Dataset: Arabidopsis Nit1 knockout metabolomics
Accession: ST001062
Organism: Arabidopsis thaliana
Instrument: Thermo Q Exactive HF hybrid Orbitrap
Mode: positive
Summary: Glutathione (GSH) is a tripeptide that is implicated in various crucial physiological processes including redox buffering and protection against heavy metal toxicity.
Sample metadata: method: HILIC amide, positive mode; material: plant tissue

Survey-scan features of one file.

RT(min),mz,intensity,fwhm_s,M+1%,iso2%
7.54,512.0098,1.2e6,4,-,-
7.54,136.0759,1.1e6,2,-,-
7.54,89.1074,1.1e6,2,-,-
7.54,799.3406,1.1e6,2,35,-
7.54,133.1103,1.1e6,2,-,-
7.54,165.0548,1.1e6,2,-,-
7.54,215.1503,1.0e6,2,-,-
7.55,383.0953,7.2e6,2,16,-
7.55,236.1317,6.4e6,3,11,-
7.55,375.1530,5.2e6,2,-,-
7.55,333.1161,3.2e6,2,15,-
7.55,146.1652,2.8e6,2,-,-
7.55,335.0742,2.4e6,2,-,-
7.55,249.0373,2.0e6,2,-,-
7.55,203.2232,1.7e6,2,-,-
7.55,321.0375,1.6e6,2,-,-
7.55,184.0582,1.5e6,2,-,-
7.55,185.1650,1.2e6,2,-,-
7.55,131.1292,1.1e6,2,-,-
7.55,233.0634,5.3e6,2,6,-
7.55,258.1138,3.1e6,2,11,-
7.55,496.0358,1.1e6,3,-,-
7.56,154.0952,2.9e6,2,-,-
7.56,64.0160,2.1e6,1,-,-
7.56,497.9939,2.0e6,2,15,19
7.57,182.0613,1.2e6,4,-,-
7.57,162.0503,8.6e6,2,5,-
7.57,362.0708,4.7e6,2,14,8
7.57,550.0078,3.4e6,3,19,-
7.57,391.9979,1.1e6,2,-,-
7.57,268.9624,1.1e6,3,-,-
7.57,617.9953,1.1e6,2,-,-
7.57,348.0551,1.1e6,2,-,-
7.58,226.9518,7.7e6,2,4,-
7.58,160.0347,6.1e6,3,5,-
7.58,158.9642,3.5e6,2,-,-
7.58,324.0105,1.9e6,3,-,-
7.58,236.0718,5.8e6,3,10,3
7.58,64.0160,5.5e6,5,-,-
7.58,86.0601,3.3e6,2,-,-
